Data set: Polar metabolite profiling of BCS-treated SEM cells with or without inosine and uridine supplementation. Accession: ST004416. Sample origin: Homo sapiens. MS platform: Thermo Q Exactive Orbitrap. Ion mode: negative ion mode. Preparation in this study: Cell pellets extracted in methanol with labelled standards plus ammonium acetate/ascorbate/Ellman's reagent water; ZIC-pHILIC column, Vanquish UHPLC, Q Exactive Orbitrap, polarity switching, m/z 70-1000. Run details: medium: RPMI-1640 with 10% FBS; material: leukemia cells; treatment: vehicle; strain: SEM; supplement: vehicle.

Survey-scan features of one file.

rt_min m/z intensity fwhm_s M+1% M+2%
8.75 226.997 3.4e5 8 - -
8.75 199.991 2.9e5 23 - -
8.75 159.031 2.6e5 9 - -
8.75 134.049 2.4e5 35 - -
8.76 71.014 1.5e6 9 - -
8.78 137.042 7.5e5 10 - -
8.78 433.079 2.2e5 8 - -
8.78 126.021 2.0e5 21 - -
8.80 461.074 1.7e6 33 - -
8.80 201.022 9.7e5 34 - -
8.80 460.078 5.4e5 26 - -
8.80 453.088 5.3e5 22 - -
8.80 320.062 3.4e5 17 - -
8.80 78.959 3.4e5 21 - -
8.80 319.048 3.3e5 20 - -
8.80 437.020 3.3e5 23 - -
8.80 263.041 2.5e5 10 - -
8.80 171.031 2.0e5 22 - -
8.80 506.082 1.6e5 10 - -
8.82 363.056 6.8e5 15 - -
8.82 525.036 5.7e5 15 - -
8.82 335.062 5.7e5 16 - -
8.82 132.869 3.9e5 18 - -
8.82 217.036 2.9e5 33 - -
8.82 488.073 2.8e5 22 - -
8.84 130.016 4.3e5 44 - -
8.86 489.069 7.8e5 30 - -
8.86 390.997 3.2e5 17 - -
8.86 114.021 2.1e5 24 - -
8.86 167.990 1.9e5 25 - -
8.86 102.056 1.7e5 13 - -
8.86 331.031 1.5e5 9 - -
8.88 275.041 8.9e5 36 - -
8.88 154.016 7.2e5 98 - -
8.88 395.083 2.2e5 23 - -
8.88 88.040 2.0e5 13 - -
8.88 375.004 1.9e5 15 - -
8.88 161.047 1.5e5 25 - -
8.88 322.050 1.4e5 7 - -
8.90 389.033 5.7e5 17 - -
8.90 205.036 5.0e5 13 - -
8.90 200.025 2.8e5 18 - -
8.92 89.024 1.4e6 15 - -
8.92 83.014 8.9e5 8 - -
8.92 278.060 7.8e5 36 21 -
8.92 477.069 4.8e5 25 - -
8.92 423.078 3.4e5 17 - -
8.92 425.085 2.5e5 23 - -
8.92 166.015 2.3e5 37 - -
8.92 360.026 1.6e5 14 - -
8.92 317.032 1.6e5 12 - -
8.94 349.041 5.6e5 38 - -
8.94 278.998 4.7e5 28 - -
8.94 320.034 3.4e5 10 - -
8.94 479.084 2.9e5 12 - -
8.94 203.021 1.7e5 15 - -
8.94 112.005 1.6e5 25 - -
8.96 325.184 1.2e6 29 - -
8.96 311.168 1.2e6 22 - -
8.96 515.231 5.2e5 5 - -
8.96 283.264 5.0e5 39 - -
8.96 234.992 4.6e5 8 - -
8.96 297.153 4.4e5 17 - -
8.96 373.027 2.1e5 10 - -
8.96 321.083 1.8e5 14 - -
8.96 279.072 1.7e5 12 - -
8.96 153.993 1.7e5 16 - -
8.98 175.040 1.1e6 9 - -
8.98 295.885 3.9e5 23 - -
8.98 189.041 3.1e5 17 - -
8.98 233.030 3.1e5 15 - -
8.98 467.085 3.0e5 32 - -
8.98 405.048 2.8e5 14 - -
8.98 221.031 2.6e5 14 - -
8.98 149.047 1.7e5 15 - -
8.98 297.082 1.4e5 14 - -
8.99 319.031 1.6e6 14 - -
8.99 495.079 1.2e6 14 23 -
8.99 505.064 5.1e5 46 - -
8.99 206.031 1.9e5 13 - -
8.99 309.046 1.9e5 13 - -
8.99 116.984 1.8e5 44 - -
8.99 276.044 1.3e5 26 - -
8.99 144.031 1.2e5 25 - -
9.01 249.061 8.3e5 16 - -
9.01 346.046 4.4e5 20 - -
9.01 409.007 3.0e5 23 - -
9.01 494.082 2.5e5 16 - -
9.01 176.139 2.0e5 8 - -
9.01 329.051 1.9e5 20 - -
9.01 153.020 1.9e5 39 - -
9.03 117.021 1.7e6 9 - -
9.03 152.990 1.4e6 14 - -
9.03 175.038 1.2e6 13 - -
9.03 397.963 1.2e6 5 - -
9.03 335.043 1.1e6 6 - -
9.03 307.988 1.0e6 12 - -
9.03 138.987 8.8e5 5 - -
9.03 175.043 8.4e5 7 - -
9.03 523.074 6.8e5 12 - -
9.03 229.987 6.2e5 7 - -
9.03 308.981 6.2e5 5 - -
9.03 551.068 5.1e5 5 - -
9.03 390.049 4.9e5 6 - -
9.03 276.987 4.7e5 10 - -
9.03 426.069 4.1e5 13 - -
9.03 380.052 4.1e5 27 - -
9.03 175.002 4.1e5 15 - -
9.03 219.051 4.0e5 17 - -
9.03 260.992 4.0e5 7 - -
9.03 426.937 3.7e5 35 - -
9.03 86.001 3.4e5 6 - -
9.03 382.052 2.9e5 20 - -
9.03 327.033 2.7e5 24 - -
9.03 98.967 2.2e5 36 - -
9.03 525.089 1.9e5 8 - -
9.03 568.129 1.5e5 15 - -
9.03 465.069 1.2e5 21 - -
9.05 331.048 5.1e5 16 - -
9.05 377.053 3.4e5 13 - -
9.05 362.993 3.2e5 43 - -
9.05 362.041 3.2e5 30 - -
9.05 422.062 1.2e5 15 - -
9.07 89.024 1.2e6 8 - -
9.07 267.072 1.1e6 16 - -
9.07 80.965 9.7e5 179 - -
9.07 311.062 4.2e5 20 - -
9.07 407.043 2.6e5 8 - -
9.07 453.014 1.8e5 15 - -
9.07 256.236 1.8e5 23 - -
9.07 339.959 1.6e5 8 - -
9.07 258.038 1.6e5 14 - -
9.07 493.063 1.5e5 8 - -
9.07 81.046 1.4e5 12 - -
9.09 302.533 1.6e6 13 27 -
9.09 471.025 2.8e5 20 - -
9.09 123.010 1.8e5 14 - -
9.09 330.052 1.4e5 7 - -
9.09 109.042 1.2e5 6 - -
9.09 136.005 1.0e5 9 - -
9.11 265.056 1.6e6 16 9 -
9.11 369.056 7.1e5 52 - -
9.11 529.084 4.5e5 10 - -
9.11 613.142 3.9e5 10 - -
9.11 511.074 3.2e5 17 - -
9.11 364.057 2.6e5 9 - -
9.11 383.064 2.4e5 12 - -
9.11 628.057 1.9e5 8 - -
9.11 130.089 1.4e5 17 - -
9.11 248.973 1.4e5 8 - -
9.11 148.995 1.2e5 6 - -
9.11 151.004 1.1e5 13 - -
9.13 193.036 3.8e5 36 - -
9.13 207.052 3.0e5 44 - -
9.13 297.882 2.4e5 24 - -
9.13 557.081 2.1e5 12 - -
9.13 215.978 1.4e5 12 - -
9.13 564.963 1.2e5 13 - -
9.13 170.995 1.2e5 12 - -
9.13 115.041 8.5e4 7 - -
9.15 83.014 1.7e6 10 - -
9.15 152.990 6.3e5 56 - -
9.15 426.041 2.1e5 12 - -
9.15 289.020 1.3e5 16 - -
9.17 365.053 7.6e5 22 19 -
9.17 168.992 3.6e5 12 - -
9.17 345.023 2.7e5 10 - -
9.17 353.053 2.5e5 27 - -
9.17 346.056 1.9e5 22 - -
9.17 148.037 7.6e4 9 - -
9.19 164.057 5.4e5 18 - -
9.19 147.025 4.1e5 10 - -
9.19 100.012 3.0e5 12 - -
9.19 227.961 2.9e5 31 - -
9.19 86.025 1.8e5 3 - -
9.19 202.073 1.3e5 9 - -
9.21 175.088 3.6e5 22 - -
9.21 583.025 2.9e5 17 - -
9.21 209.040 2.0e5 20 - -
9.21 409.014 2.0e5 5 - -
9.21 235.027 1.2e5 12 - -
9.21 84.009 9.8e4 16 - -
9.23 361.018 5.5e5 13 21 -
9.23 129.015 3.9e5 10 - -
9.24 191.011 6.2e5 18 - -
9.24 147.025 5.8e5 17 - -
9.24 191.007 3.1e5 17 - -
9.24 253.050 2.1e5 13 - -
9.24 191.036 2.0e5 17 - -
9.24 422.003 1.5e5 15 - -
9.24 430.061 1.4e5 14 - -
9.24 487.094 1.2e5 22 - -
9.26 88.012 9.7e5 13 - -
9.26 231.051 4.0e5 15 - -
9.26 146.983 3.1e5 23 - -
9.26 428.950 2.9e5 18 - -
9.26 191.089 2.8e5 12 - -
9.26 147.078 2.6e5 10 - -
9.26 218.031 2.5e5 31 - -
9.26 128.000 2.3e5 44 - -
9.26 113.014 1.5e5 14 - -
9.26 283.067 1.2e5 15 - -
9.28 421.072 6.7e5 16 34 -
9.28 291.083 4.6e5 18 - -
9.28 541.085 3.9e5 15 - -
9.28 213.002 2.8e5 30 - -
9.28 755.078 2.7e5 15 - -
9.28 601.035 2.6e5 21 - -
9.28 113.006 2.0e5 14 - -
9.28 517.211 1.7e5 6 - -
9.28 118.024 1.4e5 17 - -
9.28 301.018 1.2e5 18 - -
9.30 381.048 1.6e6 27 - -
9.30 217.016 8.9e5 25 - -
9.30 191.030 8.3e5 21 - -
9.30 129.026 6.8e5 21 - -
9.30 405.028 6.2e5 21 - -
9.30 258.985 5.0e5 9 - -
9.30 586.992 4.7e5 18 - -
9.30 208.047 4.4e5 18 - -
9.30 559.097 4.3e5 20 - -
9.30 174.964 3.8e5 6 - -
9.30 190.950 3.4e5 21 - -
9.30 146.985 3.4e5 7 - -
9.30 583.060 3.1e5 13 - -
9.30 585.076 3.0e5 21 - -
9.30 128.982 2.9e5 16 - -
9.30 87.012 2.3e5 14 - -
9.30 383.065 2.1e5 9 - -
9.30 566.113 2.1e5 20 - -
9.30 147.042 2.1e5 13 - -
9.30 216.020 2.1e5 28 - -
9.30 444.016 2.1e5 20 - -
9.30 382.965 1.8e5 16 - -
9.30 605.002 1.6e5 10 - -
9.30 350.975 1.6e5 18 - -
9.30 397.043 1.5e5 28 - -
9.30 129.058 1.5e5 20 - -
9.30 86.987 1.4e5 27 - -
9.30 145.019 1.4e5 17 - -
9.30 183.013 1.3e5 22 - -
9.30 655.060 1.3e5 8 - -
9.30 153.032 1.0e5 13 - -
9.32 131.000 1.1e6 24 - -
9.32 343.028 6.3e5 13 - -
9.32 73.029 6.2e5 22 - -
9.32 520.990 5.2e5 16 - -
9.32 601.070 4.5e5 13 - -
9.32 281.028 4.2e5 18 - -
9.32 183.972 3.7e5 23 - -
9.32 191.038 3.0e5 9 - -
9.32 294.993 2.2e5 20 - -
9.32 251.017 2.0e5 22 - -
9.32 129.030 1.8e5 20 - -
9.32 129.011 1.5e5 14 - -
9.34 119.036 1.2e6 50 - -
9.34 617.032 6.7e5 14 34 -
9.34 361.039 4.0e5 21 - -
9.34 426.007 2.0e5 25 - -
9.34 619.083 1.9e5 15 - -
9.34 173.027 1.9e5 23 - -
9.34 439.012 1.4e5 10 - -
9.36 443.013 1.2e6 20 - -
9.36 423.039 1.2e6 21 - -
9.36 427.958 4.3e5 23 - -
9.36 635.042 3.2e5 17 - -
9.36 461.024 3.0e5 20 - -
9.36 247.031 2.6e5 13 - -
9.36 505.031 1.7e5 24 - -
9.36 199.171 1.6e5 42 - -
9.36 227.202 1.6e5 22 - -
9.36 600.073 1.5e5 7 - -
9.36 102.263 1.1e5 16 - -
9.38 441.050 9.9e5 20 20 -
9.38 599.019 5.3e5 16 30 -
9.38 584.124 2.2e5 16 - -
9.38 299.038 2.0e5 16 - -
9.38 256.236 2.0e5 75 - -
9.38 145.012 1.5e5 12 - -
9.40 425.003 1.4e6 22 - -
9.40 152.982 8.4e5 36 - -
9.40 147.036 5.1e5 25 - -
9.40 110.026 4.4e5 169 - -
9.40 128.981 2.9e5 8 - -
9.40 263.041 2.3e5 24 - -
9.40 487.020 2.2e5 31 - -
9.40 377.072 2.0e5 25 - -
9.40 209.022 2.0e5 10 - -
9.40 142.016 1.4e5 23 - -
9.40 406.043 1.3e5 7 - -
9.40 209.111 1.2e5 14 - -
9.40 288.987 1.2e5 9 - -
9.42 147.025 6.9e5 20 - -
9.42 441.068 6.3e5 36 - -
9.42 502.980 4.8e5 20 - -
9.42 129.016 4.7e5 15 - -
9.42 87.006 4.4e5 12 - -
9.42 440.072 2.3e5 15 - -
9.42 251.041 2.1e5 42 - -
9.42 131.027 1.2e5 19 - -
9.42 87.030 1.2e5 23 - -
9.44 72.993 2.6e5 12 - -
9.44 539.000 2.1e5 15 - -
9.44 422.062 1.8e5 17 - -
9.44 454.090 1.1e5 24 - -
9.44 101.004 7.5e4 13 - -
9.46 172.026 2.6e5 36 - -
9.46 422.987 2.5e5 13 - -
9.46 205.160 2.3e5 8 - -
9.46 557.081 1.7e5 23 - -
9.46 633.026 1.6e5 12 - -
9.46 178.993 1.6e5 24 - -
9.46 123.010 1.3e5 10 - -
9.46 281.051 1.2e5 8 - -
9.46 409.007 9.9e4 13 - -
9.46 118.024 9.9e4 8 - -
9.46 153.032 9.2e4 9 - -
9.46 248.973 7.6e4 9 - -
9.47 440.998 7.0e5 17 24 -
9.47 423.058 5.9e5 22 - -
9.47 455.084 4.6e5 13 - -
9.47 615.016 2.6e5 13 - -
9.47 242.176 2.2e5 174 - -
9.47 84.017 1.6e5 17 - -
9.47 364.041 1.5e5 33 - -
9.47 459.007 1.3e5 15 - -
9.47 112.005 1.3e5 35 - -
9.47 320.062 1.1e5 23 - -
9.47 168.955 1.1e5 10 - -
9.47 149.029 9.3e4 10 - -
9.49 399.042 1.5e6 15 13 -
9.49 417.052 1.1e6 15 17 -
9.49 421.023 4.9e5 15 - -
9.49 119.000 2.8e5 18 - -
9.49 204.999 2.7e5 22 - -
9.49 304.982 1.8e5 14 - -
9.49 148.037 1.0e5 7 - -
9.51 233.011 4.2e5 19 - -
9.51 518.974 2.7e5 14 - -
9.51 439.034 2.1e5 19 - -
9.51 351.093 2.1e5 25 - -
9.51 232.015 1.7e5 10 - -
9.51 438.982 1.5e5 8 - -
9.51 186.954 1.3e5 13 - -
9.51 442.072 1.3e5 17 - -
9.51 504.008 1.2e5 13 - -
9.51 154.982 1.0e5 23 - -
9.51 143.073 8.2e4 8 - -
9.53 437.018 3.6e5 15 - -
9.53 76.012 3.2e5 13 - -
9.53 190.951 1.7e5 9 - -
9.53 238.979 1.5e5 38 - -
9.53 459.000 1.4e5 9 - -
9.53 285.025 1.3e5 30 - -
9.53 102.020 1.0e5 14 - -
9.53 503.015 8.7e4 8 - -
9.55 415.036 1.2e6 14 15 -
9.55 228.997 6.3e5 21 - -
9.55 602.986 3.0e5 17 - -
9.55 165.030 2.6e5 12 - -
9.55 261.109 1.6e5 14 - -
9.55 279.947 1.5e5 22 - -
9.55 215.978 1.4e5 20 - -
9.55 101.005 1.2e5 16 - -
9.57 189.022 3.1e5 17 - -
9.57 372.003 2.1e5 21 - -
9.57 235.046 1.4e5 41 - -
9.57 171.031 1.3e5 5 - -
9.57 334.046 1.0e5 35 - -
9.57 312.172 1.0e5 31 - -
9.57 425.068 1.0e5 17 - -
9.57 129.057 5.9e4 7 - -
9.59 219.051 1.8e5 19 - -
9.59 116.037 1.5e5 38 - -
9.59 181.015 1.0e5 26 - -
9.59 469.083 9.4e4 14 - -
9.59 132.032 8.9e4 23 - -
9.59 139.024 8.5e4 7 - -
9.61 100.040 3.9e5 59 - -
9.61 425.093 1.4e5 7 - -
9.61 175.089 1.3e5 10 - -
9.61 302.051 8.9e4 14 - -
9.61 471.025 8.4e4 13 - -
9.61 349.078 8.2e4 10 - -
9.61 77.013 7.8e4 14 - -
9.63 201.005 1.3e6 24 - -
9.63 223.025 1.5e5 12 - -
9.63 143.109 1.3e5 28 - -
9.63 410.102 9.8e4 29 - -
9.63 175.011 7.7e4 9 - -
9.63 422.040 7.4e4 8 - -
9.63 118.006 5.7e4 9 - -
9.65 333.059 6.1e5 12 - -
9.65 259.022 3.2e5 14 - -
9.67 103.004 8.9e5 19 - -
9.67 84.009 9.5e4 31 - -
9.67 375.056 6.6e4 22 - -
9.69 175.019 2.8e5 21 - -
9.69 279.036 2.1e5 26 - -
9.69 382.051 1.8e5 22 - -
